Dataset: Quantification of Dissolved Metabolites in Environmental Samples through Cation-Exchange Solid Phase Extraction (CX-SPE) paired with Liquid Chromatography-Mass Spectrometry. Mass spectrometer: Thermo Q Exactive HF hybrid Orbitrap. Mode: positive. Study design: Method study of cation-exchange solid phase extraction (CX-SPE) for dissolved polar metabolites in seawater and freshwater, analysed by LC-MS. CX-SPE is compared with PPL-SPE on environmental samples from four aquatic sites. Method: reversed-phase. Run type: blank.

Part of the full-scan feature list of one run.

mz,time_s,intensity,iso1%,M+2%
315.123,583,1.9e5,18,-
291.253,583,1.7e5,18,-
336.311,583,8.0e4,-,-
279.207,584,3.0e5,19,-
332.150,584,2.1e5,23,-
410.161,584,8.3e4,-,-
488.100,584,8.5e4,-,-
188.564,585,3.3e5,-,-
430.202,585,2.2e5,28,-
257.154,585,9.1e4,-,-
267.092,585,6.7e4,-,-
301.217,585,6.7e4,-,-
335.280,586,2.9e5,17,-
357.262,586,1.0e5,-,-
230.248,586,9.1e4,-,-
437.176,586,8.9e4,-,-
472.213,586,7.2e4,-,-
239.623,586,1.8e5,24,-
279.232,587,1.9e5,26,-
218.131,587,1.0e5,-,-
337.235,587,6.9e4,-,-
332.280,587,2.5e5,18,-
297.243,587,1.8e5,22,-
315.254,587,1.5e5,18,-
379.306,587,1.5e5,-,-
356.280,587,1.1e5,-,-
331.231,588,3.2e5,17,-
281.118,588,2.3e5,20,-
401.288,588,1.5e5,-,-
94.546,588,1.3e5,-,-
440.359,588,3.8e5,24,-
265.217,588,7.7e4,-,-
102.042,589,8.6e4,-,-
299.259,589,1.6e5,22,-
219.138,589,1.1e5,-,-
484.386,589,1.1e5,26,-
299.035,589,1.1e5,-,-
253.123,589,9.2e4,-,-
281.248,589,6.8e4,-,-
221.084,589,6.8e4,-,-
239.107,590,5.1e5,18,-
158.981,590,1.2e5,-,-
528.412,590,7.9e4,-,-
303.232,590,8.6e4,-,-
311.165,591,2.1e5,18,-
265.159,591,1.2e5,27,-
293.154,591,1.6e5,22,-
267.172,592,6.7e4,-,-
140.021,592,5.0e5,-,-
188.564,592,3.4e5,12,-
263.107,593,4.3e5,20,-
281.118,593,3.2e5,24,-
261.185,593,1.1e5,-,-
221.576,593,8.2e4,-,-
352.155,593,8.6e4,-,-
200.201,594,1.3e5,-,-
222.529,594,6.7e4,-,-
442.202,594,2.3e5,29,-
502.242,594,1.9e5,27,-
124.041,594,1.1e5,-,-
313.180,594,1.3e5,29,-
470.234,594,8.9e4,-,-
209.077,595,1.2e5,-,-
461.216,595,8.3e4,-,-
188.564,595,3.3e5,-,-
371.093,595,4.1e5,-,-
102.092,595,2.0e5,-,-
289.180,595,7.1e4,-,-
468.166,595,6.8e4,-,-
245.154,596,1.1e5,-,-
430.202,596,2.6e5,29,-
372.096,596,1.1e5,-,-
265.123,597,8.0e4,-,-
216.097,597,1.2e5,-,-
315.254,597,1.1e5,-,-
188.564,598,3.6e5,-,-
274.036,598,3.2e5,15,9
167.994,598,1.7e5,-,-
273.149,598,9.1e4,-,-
111.021,599,3.8e5,-,-
302.306,599,2.1e5,-,-
168.010,600,8.1e4,-,-
218.102,600,1.1e5,-,-
440.175,600,8.3e4,-,-
273.112,601,8.3e4,-,-
458.197,601,1.7e5,35,-
408.181,602,6.7e4,-,-
380.150,603,1.3e5,28,-
188.564,604,3.5e5,-,-
102.092,604,1.8e5,-,-
91.030,604,1.1e5,-,-
222.531,604,7.0e4,-,-
111.021,604,3.8e5,-,-
239.623,604,7.1e4,-,-
165.068,605,1.1e5,-,-
124.041,605,1.1e5,-,-
261.185,605,9.9e4,-,-
285.113,606,2.1e5,24,-
256.134,606,2.0e5,17,-
488.226,606,2.9e5,32,-
